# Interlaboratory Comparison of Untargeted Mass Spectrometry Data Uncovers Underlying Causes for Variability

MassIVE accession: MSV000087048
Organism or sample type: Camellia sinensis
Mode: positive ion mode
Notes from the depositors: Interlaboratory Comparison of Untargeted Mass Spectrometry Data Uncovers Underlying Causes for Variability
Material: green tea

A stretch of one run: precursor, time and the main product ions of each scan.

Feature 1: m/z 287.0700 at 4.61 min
s (> 30 %) | 137.0605,259.1301
m (10–30 %) | 107.0855,121.1063,131.0853,133.1013,135.0822,139.0383,147.1173,149.0987,159.1193,161.0975,177.0891,201.1267,228.1979,242.2096,247.1274,271.1721,273.1856
w (≤ 10 %) | 79.0530,83.0482,107.0477,139.0775,149.1330,189.1246,191.0709,205.0832,225.1663,260.1697,269.1837

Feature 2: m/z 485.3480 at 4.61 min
s (> 30 %) | 467.3160,468.3191
m (10–30 %) | 449.3060,455.3156
w (≤ 10 %) | 319.1885,431.2960,450.3054,456.3192,469.3235

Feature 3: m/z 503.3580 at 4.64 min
s (> 30 %) | 438.3082,466.3011,484.3135,485.3163
m (10–30 %) | 454.3038,467.3063,486.3209
w (≤ 10 %) | 187.1477,262.1565,320.1973,408.3047,420.2948,439.3095,448.2950,456.3170,472.3103

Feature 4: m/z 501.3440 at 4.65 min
s (> 30 %) | 465.3004,483.3116,484.3148
m (10–30 %) | 319.1896,419.2924,437.3034,447.2885,453.3022,455.3122,466.3055
w (≤ 10 %) | 233.1549,261.1496,320.1939,401.2861,438.2988,448.2977,454.3011,471.3116,485.3101

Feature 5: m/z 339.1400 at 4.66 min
s (> 30 %) | 147.0450,177.0560,255.1028,323.0917,324.0999,325.1064
m (10–30 %) | 178.0583,203.0698,205.0877,256.1066,297.1095,307.0948,321.1129
w (≤ 10 %) | 107.0495,121.0283,123.0428,131.0502,137.0630,145.0333,148.0492,161.0599,163.0415,163.0742,175.0772,177.0912,219.0631,219.1054,223.0764,255.0620,265.0529,266.0567,267.0668,279.1044,283.0648,296.1056,309.0766

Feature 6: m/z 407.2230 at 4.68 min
s (> 30 %) | 72.0818,137.0590,154.1242,163.1125,207.1004,209.1146,224.1645,225.1107,248.2006,351.1786,374.2696,375.1764
m (10–30 %) | 192.1368,221.0754,247.0918,293.1379,307.1519,375.2711,377.1862

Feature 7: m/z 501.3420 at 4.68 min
s (> 30 %) | 455.3145,467.3148,483.3097,485.3264
m (10–30 %) | 224.0762,453.3033,456.3204,465.3033,468.3162,484.3163,486.3271
w (≤ 10 %) | 137.0594,139.1110,159.1167,179.0709,187.1498,189.1269,309.1073,319.1898,323.0918,401.2824,419.2990,421.3003,437.2997,447.2911,449.3072,461.2031,466.3134,469.3173,471.3093,482.3156

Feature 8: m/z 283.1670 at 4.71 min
s (> 30 %) | 177.0890
m (10–30 %) | 178.0911,207.0995
w (≤ 10 %) | 253.1417

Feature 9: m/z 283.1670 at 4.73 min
s (> 30 %) | 177.0892
m (10–30 %) | 178.0916,207.0990
w (≤ 10 %) | 253.1419

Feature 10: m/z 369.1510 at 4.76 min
s (> 30 %) | 177.0556
m (10–30 %) | 123.0449,149.0600,161.0605,178.0585,285.1123
w (≤ 10 %) | 137.0610,145.0298,151.0759,163.0763,175.0760,179.0687,203.1066,245.0817,253.0876,286.1169

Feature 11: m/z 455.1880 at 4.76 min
s (> 30 %) | 313.0721,339.0503,357.0620
m (10–30 %) | 335.1239,395.1433,399.0709,439.1750
w (≤ 10 %) | 139.0381,149.0625,161.0952,177.0862,189.1652,203.1129,217.0897,221.0889,233.1580,263.0924,313.1357,337.1425,338.1653,396.1515,436.2038,437.1550,437.3063,451.3195

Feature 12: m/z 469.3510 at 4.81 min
s (> 30 %) | 439.3194,451.3192,452.3257
m (10–30 %) | 137.0603,205.1603,217.1570,235.1685,263.1637,303.1986,423.3217,433.3076,439.1396,440.3279,453.2979
w (≤ 10 %) | 179.0687,191.1464,199.1455,233.1523,305.1751,424.3298,435.3087,440.1340

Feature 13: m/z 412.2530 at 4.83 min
s (> 30 %) | 136.0623,137.0605
w (≤ 10 %) | 147.0435,177.0557

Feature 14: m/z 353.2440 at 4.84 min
s (> 30 %) | 137.0596,295.0595,335.0907,337.1085
m (10–30 %) | 221.0817,267.0646,283.0602,338.1118,339.1152
w (≤ 10 %) | 107.0492,121.0349,121.1039,137.0221,151.0380,153.0573,163.0387,163.0774,177.0877,179.0347,183.0769,203.0732,205.0851,219.0694,231.0666,233.0104,268.0695,281.0482,283.1000,284.0724,296.0637,297.0750,309.1127,311.1070,336.0950

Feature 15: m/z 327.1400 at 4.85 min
s (> 30 %) | 281.1176,309.1129
m (10–30 %) | 310.1163
w (≤ 10 %) | 123.0449,151.0399,189.0915,282.1212,309.1643,311.1185

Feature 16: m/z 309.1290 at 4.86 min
s (> 30 %) | 281.1173
m (10–30 %) | 282.1208
w (≤ 10 %) | 149.0244,175.0758,239.0705,263.1065,267.0648

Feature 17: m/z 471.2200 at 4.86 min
s (> 30 %) | 137.0617,147.0453,179.0719,275.1649,411.1795,453.3387
m (10–30 %) | 147.1203,177.0540,205.0865,231.1028,245.1556,291.0931,335.1589,363.1190,391.1677,412.1761,435.3316,438.2173,441.2839,442.1561,452.1886,452.2894,453.1912,454.3243,455.2408,455.3032

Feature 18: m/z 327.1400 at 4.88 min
s (> 30 %) | 281.1176,309.1129
m (10–30 %) | 310.1160
w (≤ 10 %) | 123.0443,151.0389,189.0910,282.1206,311.1189

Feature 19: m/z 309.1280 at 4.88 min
s (> 30 %) | 273.1854,281.1175,291.1949
m (10–30 %) | 95.0844,119.0852,161.0974,245.1897,263.2007,274.1876,282.1191,292.2006
w (≤ 10 %) | 95.0478,105.0725,121.1027,123.0416,123.0833,125.0953,133.1031,135.0834,137.0971,143.0874,147.0467,149.0521,165.0929,175.0764,175.1118,177.0896,201.1276,225.0912,239.0696,251.0758,255.1771,257.0525,267.0617,271.1533,283.1277

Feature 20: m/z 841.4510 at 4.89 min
s (> 30 %) | 423.3255,469.3307,470.3344,471.3378,487.3422,488.3459
m (10–30 %) | 424.3290,435.3271,452.3241,453.3359,489.3480
w (≤ 10 %) | 141.0182,159.0304,177.0387,187.1475,189.1658,201.1638,407.3305,408.3348,436.3293,451.3200,454.3389,472.3399,646.3656,664.3784

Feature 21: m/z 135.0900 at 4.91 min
s (> 30 %) | 91.0547,107.0860,115.0549,117.0710
m (10–30 %) | 79.0545,81.0337,92.0597,105.0704,108.0893,109.0290,119.0498,122.0371
w (≤ 10 %) | 93.0716,94.0408,95.0495,107.0504,109.0661,116.0601,120.0565,133.0652

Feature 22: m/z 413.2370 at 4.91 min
s (> 30 %) | 137.0470
m (10–30 %) | 137.0616
w (≤ 10 %) | 136.0643,138.0487,138.0622,140.0460,141.1281,179.0735,371.2037

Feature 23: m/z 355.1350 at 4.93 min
s (> 30 %) | 179.0344,231.1018,337.1074
m (10–30 %) | 151.0397,177.0914,203.1063,232.1048,338.1108
w (≤ 10 %) | 123.0446,161.0603,180.0370,187.0753,189.0909,203.0706,205.0849,213.0910,215.0702,221.0811,229.0870,327.1236

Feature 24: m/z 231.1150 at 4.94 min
s (> 30 %) | 83.0499,135.0808,193.9309,203.1074,213.0900
m (10–30 %) | 93.0708,107.0868,109.0659,119.0861,121.0656,131.0852,133.0651,135.0457,147.0802,149.0967,152.9037,157.1023,159.0788,161.0609,161.0960,173.0953,175.1104,175.9190,185.0976,189.0544,189.0912,215.1441,217.1594
w (≤ 10 %) | 121.1002,136.0840,145.1024,187.1486,203.0699,204.1109,213.1275,216.1417

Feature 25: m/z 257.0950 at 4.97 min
s (> 30 %) | 136.9318,137.0242,147.0445
m (10–30 %) | 177.9570,211.0758,239.0718,240.0686
w (≤ 10 %) | 118.9207,138.0275,148.0484,157.1001,163.0403,163.0763,171.0838,183.0869,201.1631,215.0734,229.1205,241.1584,241.1787,242.0399,242.0605

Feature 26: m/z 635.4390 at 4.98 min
s (> 30 %) | 455.3513,473.3616,474.3645
m (10–30 %) | 456.3542
w (≤ 10 %) | 137.0576,191.1780,229.1611,247.1623,247.1746,425.3415,437.3418,457.3570,475.3759

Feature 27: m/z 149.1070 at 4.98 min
s (> 30 %) | 91.0544,109.0640,121.0658
m (10–30 %) | 81.0698,93.0713,105.0700,107.0501,107.0852,121.0292,121.1026,122.0691
w (≤ 10 %) | 65.0360,69.0721,77.0395,78.9976,79.0549,89.0008,93.0341,94.0741,95.0845,106.0416,106.0756,108.0579,109.1036,110.0697,111.9695,113.9646,116.0637,123.0463,123.0810,123.1189,131.0505,131.0848,134.0378,135.0447,138.0331

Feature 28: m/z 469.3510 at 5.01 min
s (> 30 %) | 235.1699,305.2129,411.1765,451.3214,453.3355,454.3374
m (10–30 %) | 175.1487,189.1628,205.1592,217.1600,236.1724,306.2144,317.2133,412.1861,423.3259,431.1795,431.6831,433.3055,435.3237,439.3212,440.3267,452.3234
w (≤ 10 %) | 95.0849,119.0863,147.1159,149.1348,161.1334,173.1323,233.0746,263.1565,263.1733,275.0138,424.3262,425.3305,436.3245,455.3446

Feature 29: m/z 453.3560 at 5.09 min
s (> 30 %) | 291.1961,337.1407,407.3315,435.3244
m (10–30 %) | 121.1007,123.0452,123.1179,149.1355,175.1487,177.1640,189.0921,189.1638,217.1610,241.1965,367.1548,389.3160,395.1481,408.3351,436.3263,437.3065

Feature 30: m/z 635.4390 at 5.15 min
s (> 30 %) | 455.3512,473.3617,474.3642,617.4031
m (10–30 %) | 191.1797,209.1906,437.3415,456.3562,618.4060
w (≤ 10 %) | 247.1672,438.3451
